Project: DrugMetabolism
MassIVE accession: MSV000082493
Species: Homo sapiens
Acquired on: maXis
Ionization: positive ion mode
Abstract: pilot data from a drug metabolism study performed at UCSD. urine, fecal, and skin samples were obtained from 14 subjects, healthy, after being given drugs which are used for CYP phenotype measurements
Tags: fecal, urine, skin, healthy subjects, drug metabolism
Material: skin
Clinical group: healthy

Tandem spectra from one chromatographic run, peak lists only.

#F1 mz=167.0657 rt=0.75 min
large, over 10%:
167.066 / 84.957 / 102.968 / 105.029
small, up to 10%:
85.958 / 125.982 / 163.017 / 149.046 / 108.045 / 126.986 / 148.994 / 151.022

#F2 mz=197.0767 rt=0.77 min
large, over 10%:
197.078
small, up to 10%:
158.018 / 111.039 / 153.956 / 116.919 / 165.056 / 167.055 / 177.934 / 167.960 / 190.948 / 192.979 / 174.993 / 181.076 / 180.073 / 169.049 / 179.067 / 167.025 / 178.083 / 160.035

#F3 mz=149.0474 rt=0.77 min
large, over 10%:
125.036 / 105.027 / 126.037 / 118.941 / 117.033 / 127.033 / 122.016 / 120.940

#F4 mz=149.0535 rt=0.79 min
large, over 10%:
149.056 / 105.029
small, up to 10%:
124.966 / 139.035 / 129.950 / 116.969

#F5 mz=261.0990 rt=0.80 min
large, over 10%:
218.994 / 190.004 / 238.879 / 201.081 / 228.981 / 259.170 / 200.981 / 229.993 / 236.876 / 218.091 / 242.065 / 202.864 / 209.155 / 235.036 / 188.977 / 219.062 / 239.970 / 217.102 / 232.055

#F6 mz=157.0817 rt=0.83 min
large, over 10%:
157.081 / 124.999
small, up to 10%:
150.994 / 114.041 / 116.032 / 128.948 / 126.953 / 135.950 / 117.957

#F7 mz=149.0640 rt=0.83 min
large, over 10%:
105.029 / 131.996 / 119.018 / 89.932 / 110.004 / 92.994

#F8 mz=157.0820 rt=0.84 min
large, over 10%:
157.081 / 124.995 / 146.960
small, up to 10%:
128.947 / 123.041 / 126.022 / 133.046 / 139.033 / 99.038 / 145.931 / 153.952 / 133.956 / 144.042 / 135.950 / 110.958 / 129.020 / 106.993 / 97.057 / 151.959

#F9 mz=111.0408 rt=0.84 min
large, over 10%:
111.040 / 87.001
small, up to 10%:
96.006 / 97.008 / 100.022

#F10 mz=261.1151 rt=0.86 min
large, over 10%:
170.047 / 207.021 / 134.044 / 105.023 / 255.921 / 219.934 / 135.046 / 189.023 / 191.055 / 206.996

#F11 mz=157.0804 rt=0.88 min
large, over 10%:
157.080 / 126.951 / 128.951 / 124.997 / 137.026
small, up to 10%:
145.025 / 106.989 / 125.037 / 140.955 / 87.039 / 88.978 / 150.986 / 151.956 / 155.040 / 143.001 / 94.033 / 149.014 / 74.922 / 153.952 / 97.985 / 113.057

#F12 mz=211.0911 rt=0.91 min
large, over 10%:
149.058 / 211.093 / 105.029
small, up to 10%:
181.948 / 192.978 / 133.084 / 160.992 / 178.990 / 153.046 / 182.005 / 192.064 / 142.972 / 137.023 / 195.120 / 150.011

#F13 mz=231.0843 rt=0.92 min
large, over 10%:
231.087 / 215.037 / 215.086 / 187.999 / 205.930 / 139.951 / 172.989 / 215.948 / 131.949 / 198.940
small, up to 10%:
213.162 / 153.055 / 211.967

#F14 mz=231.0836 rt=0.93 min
large, over 10%:
231.083 / 203.059 / 179.068 / 105.026
small, up to 10%:
215.087 / 140.964 / 178.969 / 207.073 / 146.925 / 183.017 / 206.934 / 215.024

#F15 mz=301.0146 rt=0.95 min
large, over 10%:
221.057 / 186.089 / 223.050
small, up to 10%:
187.091 / 299.148 / 97.025 / 222.067 / 85.061 / 224.172 / 277.965 / 259.927 / 210.091 / 120.981 / 167.069 / 279.974 / 276.985 / 89.028 / 204.041 / 226.019 / 113.058 / 239.093 / 158.069 / 185.080 / 207.173 / 209.068 / 219.037 / 229.979 / 243.968

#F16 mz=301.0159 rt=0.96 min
large, over 10%:
221.059 / 186.087 / 222.060 / 185.082
small, up to 10%:
223.060 / 170.072 / 169.075 / 187.086 / 135.121 / 232.980 / 261.995 / 201.916 / 206.027 / 231.136 / 205.035 / 276.263 / 243.885 / 124.983 / 241.066 / 174.980 / 211.106 / 215.940 / 163.063

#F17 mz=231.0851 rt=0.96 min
large, over 10%:
231.084 / 158.008
small, up to 10%:
187.038 / 158.068 / 168.963 / 209.000 / 85.059 / 154.937 / 128.940

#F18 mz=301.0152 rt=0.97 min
large, over 10%:
221.059 / 186.089 / 222.063 / 223.057 / 301.016
small, up to 10%:
257.161 / 199.020 / 227.083 / 274.018 / 160.956 / 228.881 / 126.047 / 157.081 / 260.047 / 191.132 / 212.979 / 276.052

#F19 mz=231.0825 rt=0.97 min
large, over 10%:
231.086 / 215.090 / 225.062 / 111.986 / 188.109 / 187.984 / 165.943 / 105.032 / 145.018 / 221.061 / 189.122 / 191.941
small, up to 10%:
174.990 / 179.000

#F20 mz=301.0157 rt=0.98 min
large, over 10%:
221.059 / 222.061 / 223.057 / 186.088 / 157.082
small, up to 10%:
185.084 / 200.094 / 204.032 / 167.070 / 220.054 / 260.009 / 269.029 / 273.062 / 158.086 / 219.039 / 159.100 / 211.029 / 215.063 / 142.976 / 287.961 / 201.045 / 219.059 / 287.057 / 203.927 / 279.035 / 284.076 / 299.144 / 173.054

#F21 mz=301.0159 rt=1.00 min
large, over 10%:
221.057 / 186.091 / 301.017 / 222.063 / 157.081
small, up to 10%:
223.054 / 185.084 / 105.028 / 186.052 / 238.999 / 277.033 / 169.062 / 219.042 / 258.058 / 184.957 / 185.064 / 185.104 / 204.037 / 183.149 / 155.021 / 187.030 / 205.057 / 277.928

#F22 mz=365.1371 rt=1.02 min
large, over 10%:
365.139 / 233.076
small, up to 10%:
297.956 / 227.017 / 254.863 / 337.013 / 276.031 / 270.057 / 252.084 / 232.141 / 291.002 / 237.065 / 311.112 / 319.879

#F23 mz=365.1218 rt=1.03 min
large, over 10%:
233.078 / 219.019 / 310.901 / 170.959 / 341.355 / 336.998 / 267.059 / 343.082 / 346.886 / 358.825 / 243.096 / 294.107

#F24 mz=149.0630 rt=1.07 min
large, over 10%:
105.031 / 130.961 / 84.963 / 105.956 / 97.080 / 129.044 / 113.962 / 131.994 / 84.950 / 126.023 / 132.034 / 118.950

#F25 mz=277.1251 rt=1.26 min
large, over 10%:
277.125 / 213.923 / 175.973
small, up to 10%:
259.141 / 273.038 / 118.061 / 175.032 / 251.039 / 257.855 / 99.982 / 139.072 / 218.958 / 256.164 / 233.009 / 259.115 / 115.035 / 235.064

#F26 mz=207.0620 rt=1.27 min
large, over 10%:
207.061 / 190.017
small, up to 10%:
165.949 / 183.002

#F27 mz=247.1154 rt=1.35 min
large, over 10%:
247.115 / 215.087 / 222.940 / 183.102
small, up to 10%:
206.951 / 160.056 / 220.016 / 218.875 / 237.913 / 213.120 / 229.118 / 242.998 / 215.048 / 216.094 / 175.005 / 232.032 / 168.913

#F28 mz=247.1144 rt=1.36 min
large, over 10%:
247.116 / 215.091
small, up to 10%:
216.091 / 196.074 / 170.118 / 226.983 / 222.919 / 176.982 / 224.010 / 224.997

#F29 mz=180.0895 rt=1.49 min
large, over 10%:
171.083 / 180.089 / 125.089
small, up to 10%:
164.059 / 105.026 / 144.059 / 169.092 / 170.060 / 163.070 / 158.969

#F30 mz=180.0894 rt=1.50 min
large, over 10%:
180.089 / 171.084 / 162.080 / 143.104
small, up to 10%:
123.041 / 151.070 / 168.088 / 125.094 / 118.037 / 163.025 / 159.083 / 97.097 / 171.219 / 144.105 / 107.081 / 147.039 / 154.857 / 157.976 / 161.057 / 170.061 / 176.980

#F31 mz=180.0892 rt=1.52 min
large, over 10%:
171.083 / 180.089 / 162.079
small, up to 10%:
144.058 / 143.104 / 159.036 / 154.811 / 171.132 / 149.032 / 125.092 / 140.950 / 168.055 / 118.044 / 155.987 / 175.025 / 157.968 / 172.085 / 160.959 / 165.088 / 125.107

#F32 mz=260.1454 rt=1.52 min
large, over 10%:
180.089 / 171.084 / 143.105 / 199.064 / 162.079
small, up to 10%:
217.069 / 181.094 / 243.027 / 172.088 / 125.092 / 114.996 / 221.884 / 144.103 / 234.986 / 178.002 / 90.943 / 170.973 / 173.220 / 187.960 / 141.025 / 175.975 / 158.075 / 171.991 / 179.169 / 212.990 / 97.097 / 126.093 / 188.984

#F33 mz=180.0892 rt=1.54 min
large, over 10%:
171.083 / 180.088
small, up to 10%:
125.094 / 162.078 / 143.105 / 155.038 / 157.054 / 109.039 / 170.076

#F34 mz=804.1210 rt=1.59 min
large, over 10%:
183.097 / 644.014 / 184.102
small, up to 10%:
482.997 / 185.098 / 337.106 / 632.598 / 647.197 / 643.953 / 594.523 / 592.922 / 164.921 / 454.323 / 561.961 / 645.012 / 317.847 / 463.849 / 547.911 / 739.304 / 439.841

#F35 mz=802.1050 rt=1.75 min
large, over 10%:
181.082 / 183.099 / 182.087 / 644.021
small, up to 10%:
589.418 / 644.997 / 623.031 / 739.981 / 641.969 / 647.214 / 491.850 / 528.866 / 654.940 / 670.477 / 702.885 / 645.199 / 706.920 / 710.246 / 722.331 / 141.087 / 201.109 / 598.854 / 659.262 / 703.846 / 731.956 / 384.102 / 570.403 / 622.013

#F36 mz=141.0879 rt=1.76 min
large, over 10%:
97.061 / 141.090 / 95.082 / 118.044
small, up to 10%:
118.942 / 103.020 / 117.028 / 139.059 / 97.982 / 126.040 / 99.943 / 124.958 / 131.970 / 123.077 / 113.960 / 116.976 / 83.903 / 110.953 / 102.944 / 111.941

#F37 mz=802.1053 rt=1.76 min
large, over 10%:
181.083 / 183.098 / 182.089
small, up to 10%:
644.002 / 485.440 / 414.956 / 183.063 / 294.985 / 344.131 / 793.624 / 201.104 / 465.903 / 653.476 / 656.910 / 664.976 / 608.902 / 622.033 / 680.856 / 705.993 / 775.870 / 566.941 / 545.409 / 627.106 / 628.792 / 644.945 / 383.063 / 488.493 / 697.863

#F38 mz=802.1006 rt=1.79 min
large, over 10%:
181.082 / 644.009 / 183.095
small, up to 10%:
182.087 / 549.854 / 137.056 / 170.080 / 456.340 / 527.650 / 602.416 / 683.478 / 225.096 / 637.378 / 781.875 / 612.873 / 639.420 / 437.044 / 645.040 / 509.080 / 669.647 / 622.992 / 661.034 / 571.965 / 650.066 / 712.893 / 741.983 / 798.983 / 311.028

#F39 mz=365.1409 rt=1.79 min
large, over 10%:
365.138 / 181.086
small, up to 10%:
182.089 / 243.090 / 277.132 / 125.052 / 316.977 / 303.907 / 257.001 / 303.155 / 299.129 / 261.146 / 200.060 / 244.985 / 312.853 / 319.011

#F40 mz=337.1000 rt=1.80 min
large, over 10%:
337.105 / 181.083
small, up to 10%:
182.092 / 215.043 / 148.986 / 152.949 / 153.047 / 254.230 / 334.967 / 290.056 / 302.000 / 179.068 / 256.948 / 253.004 / 191.067 / 160.098 / 183.092 / 228.993

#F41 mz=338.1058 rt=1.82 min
large, over 10%:
181.082 / 338.107
small, up to 10%:
91.033 / 225.111 / 182.086 / 204.012 / 324.011 / 209.035 / 246.958 / 257.122 / 173.095 / 263.066 / 308.948 / 159.093 / 183.101 / 261.064 / 195.109 / 265.990 / 273.032 / 319.117 / 333.173

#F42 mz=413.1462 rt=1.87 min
large, over 10%:
413.141 / 197.049 / 239.053
small, up to 10%:
283.025 / 315.026 / 185.041 / 225.133 / 195.032 / 134.962 / 337.108 / 341.102 / 363.833 / 192.070 / 189.055 / 259.047 / 411.151

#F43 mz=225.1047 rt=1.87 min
large, over 10%:
209.152 / 159.966 / 155.974 / 182.054 / 99.040 / 207.141 / 157.046 / 178.076 / 131.076 / 139.037 / 122.054 / 143.006 / 164.069 / 167.056 / 177.050 / 207.872 / 109.099 / 164.895 / 105.028 / 172.986 / 184.942

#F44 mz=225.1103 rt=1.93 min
large, over 10%:
225.109 / 140.045 / 207.062 / 211.001
small, up to 10%:
207.097 / 142.052 / 202.869 / 137.013 / 165.052 / 209.079 / 139.070 / 139.108 / 165.116 / 196.912 / 184.959 / 223.096 / 119.042 / 147.116 / 153.062 / 203.055 / 142.069 / 147.081 / 195.056

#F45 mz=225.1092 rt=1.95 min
large, over 10%:
225.108 / 207.097 / 141.951 / 172.954
small, up to 10%:
152.079 / 171.976 / 197.079 / 123.077 / 113.973 / 113.959 / 206.044 / 216.927 / 109.061 / 152.953 / 186.955 / 182.959

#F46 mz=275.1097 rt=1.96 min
large, over 10%:
275.109
small, up to 10%:
217.102 / 259.114 / 141.039 / 227.062 / 234.929 / 131.957 / 183.914 / 139.076 / 231.048 / 229.945 / 239.032 / 233.059 / 219.074 / 251.103 / 252.094 / 90.974 / 195.097 / 220.993 / 225.065 / 258.169 / 259.078 / 260.020 / 263.321

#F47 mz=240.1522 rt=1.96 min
large, over 10%:
133.082 / 89.055 / 151.093 / 177.109 / 163.075 / 240.155
small, up to 10%:
90.059 / 134.087 / 195.125 / 178.109 / 140.035 / 181.051 / 120.023 / 183.099 / 91.063 / 141.959 / 141.089 / 104.028 / 180.087 / 150.053 / 163.108 / 199.065 / 117.088 / 127.111 / 198.905 / 224.951 / 105.027 / 223.054

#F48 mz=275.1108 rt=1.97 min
large, over 10%:
275.110
small, up to 10%:
259.117 / 217.102 / 109.059 / 138.053 / 258.162 / 189.045 / 209.949 / 182.056 / 136.068 / 216.111 / 257.955 / 210.159 / 213.102 / 251.046 / 135.114 / 185.099 / 256.113 / 158.998 / 219.939

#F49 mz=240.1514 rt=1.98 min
large, over 10%:
89.056 / 133.084 / 163.077 / 195.122 / 151.094 / 177.110 / 221.133 / 90.058
small, up to 10%:
180.950 / 240.148 / 139.048 / 155.074 / 216.918 / 87.041 / 154.081 / 177.089 / 152.092 / 135.084 / 200.023 / 211.022 / 205.878 / 122.074

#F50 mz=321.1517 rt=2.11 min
large, over 10%:
321.152 / 303.141
small, up to 10%:
304.147 / 190.089 / 260.078 / 160.042 / 317.067

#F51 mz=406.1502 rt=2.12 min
large, over 10%:
303.087 / 304.090 / 151.037
small, up to 10%:
104.070 / 147.038 / 233.079 / 139.044 / 406.156 / 165.051 / 259.074 / 314.141 / 181.050 / 167.070 / 285.075 / 297.985 / 173.049 / 243.063 / 164.043 / 179.030 / 244.059 / 243.097 / 261.081 / 262.922 / 269.035 / 294.961 / 388.045 / 149.055 / 134.027
